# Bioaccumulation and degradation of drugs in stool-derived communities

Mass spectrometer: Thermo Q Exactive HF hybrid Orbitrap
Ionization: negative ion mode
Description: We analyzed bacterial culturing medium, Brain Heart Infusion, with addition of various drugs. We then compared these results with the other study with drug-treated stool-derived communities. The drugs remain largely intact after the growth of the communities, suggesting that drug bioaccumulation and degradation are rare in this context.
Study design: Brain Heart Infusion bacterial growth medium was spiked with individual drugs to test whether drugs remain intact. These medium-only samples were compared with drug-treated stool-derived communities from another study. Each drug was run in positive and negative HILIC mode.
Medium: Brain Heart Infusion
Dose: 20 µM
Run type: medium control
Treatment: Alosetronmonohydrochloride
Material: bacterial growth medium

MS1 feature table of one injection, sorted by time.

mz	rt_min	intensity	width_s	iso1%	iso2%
236.999	0.42	1.4e5	3	-	-
295.041	0.42	1.4e5	1	-	-
483.103	0.42	1.4e5	3	-	-
218.046	0.42	1.4e5	3	-	-
267.010	0.42	1.4e5	3	-	-
179.082	0.42	1.3e5	2	-	-
224.999	0.42	1.3e5	3	-	-
183.848	0.43	9.3e5	2	-	-
191.019	0.43	8.6e5	2	-	-
135.970	0.43	7.8e5	2	-	-
185.845	0.43	5.1e5	1	-	-
354.240	0.43	4.4e5	2	-	-
329.233	0.43	3.6e5	3	-	-
299.919	0.43	3.5e5	3	-	-
165.019	0.43	3.5e5	3	-	-
239.997	0.43	3.0e5	2	-	-
336.859	0.43	2.7e5	3	-	-
309.044	0.43	2.5e5	2	-	-
212.002	0.43	2.4e5	2	-	-
189.931	0.43	1.4e5	10	-	-
142.996	0.43	1.3e5	4	-	-
92.006	0.43	1.3e5	28	-	-
175.061	0.44	6.8e5	3	-	-
102.948	0.44	4.4e5	9	-	-
252.948	0.44	2.5e5	3	-	-
167.046	0.44	2.0e5	3	-	-
80.964	0.44	1.6e5	2	-	-
181.098	0.44	1.5e6	6	10	-
187.861	0.44	8.5e5	3	-	-
213.070	0.44	8.1e5	4	-	-
128.948	0.44	8.0e5	2	-	-
257.819	0.44	3.8e5	3	-	-
173.926	0.44	3.4e5	3	-	-
255.822	0.44	3.1e5	3	-	-
225.061	0.44	2.3e5	8	-	-
139.006	0.44	1.8e5	2	-	-
99.925	0.44	1.5e5	9	-	-
437.291	0.44	1.4e5	2	-	-
162.838	0.45	1.5e6	3	-	-
94.994	0.45	1.2e6	4	-	-
242.013	0.45	7.3e5	3	-	-
130.943	0.45	5.8e5	3	-	-
189.858	0.45	5.2e5	3	-	-
164.836	0.45	5.1e5	3	-	-
248.922	0.45	2.2e5	3	-	-
229.937	0.45	2.0e5	11	-	-
277.062	0.45	1.6e5	2	-	-
197.808	0.45	1.5e5	2	-	-
292.107	0.45	1.5e5	3	-	-
404.105	0.45	1.4e5	3	-	-
146.965	0.46	4.1e5	3	-	-
232.931	0.46	3.4e5	14	20	-
129.019	0.46	3.3e5	3	-	-
167.931	0.46	3.3e5	2	-	-
180.899	0.46	3.0e5	5	-	-
151.051	0.46	2.9e5	4	-	-
199.108	0.46	2.6e5	5	-	-
128.959	0.46	2.3e5	4	-	-
119.946	0.46	1.8e5	2	-	-
170.870	0.46	1.7e5	3	-	-
217.029	0.46	1.5e5	6	-	-
134.864	0.46	1.3e5	11	-	-
214.087	0.47	1.3e6	2	12	-
231.089	0.47	1.3e6	5	13	-
116.928	0.47	1.3e6	4	-	-
215.033	0.47	4.6e5	3	-	-
140.985	0.47	3.7e5	3	-	-
198.150	0.47	3.5e5	2	-	-
421.187	0.47	3.0e5	2	-	-
115.003	0.47	2.9e5	3	-	-
240.911	0.47	2.5e5	3	-	-
204.027	0.47	2.5e5	3	-	-
102.956	0.47	1.8e5	3	-	-
210.113	0.47	1.8e5	2	-	-
99.044	0.47	1.7e5	2	-	-
221.903	0.47	1.4e5	6	-	-
117.928	0.47	1.3e5	6	-	-
377.086	0.47	1.3e5	6	-	-
208.098	0.47	1.3e6	2	11	-
184.134	0.47	1.1e6	2	-	-
255.129	0.47	8.5e5	4	-	-
222.113	0.47	6.0e5	3	-	-
189.040	0.47	5.6e5	4	-	-
214.072	0.47	4.2e5	8	-	-
198.059	0.47	3.3e5	2	-	-
256.192	0.47	3.3e5	2	-	-
152.071	0.47	2.7e5	3	-	-
173.081	0.48	1.1e6	2	-	-
172.080	0.48	9.0e5	2	-	-
276.124	0.48	8.1e5	2	-	-
194.082	0.48	4.4e5	3	-	-
112.040	0.48	4.0e5	2	-	-
170.118	0.48	3.1e5	2	-	-
171.066	0.48	2.2e5	3	-	-
216.070	0.48	2.2e5	2	-	-
274.109	0.48	1.9e5	2	-	-
159.102	0.49	1.3e6	2	-	-
138.055	0.49	1.1e6	2	-	-
226.108	0.49	9.6e5	3	-	-
313.177	0.49	9.4e5	2	18	-
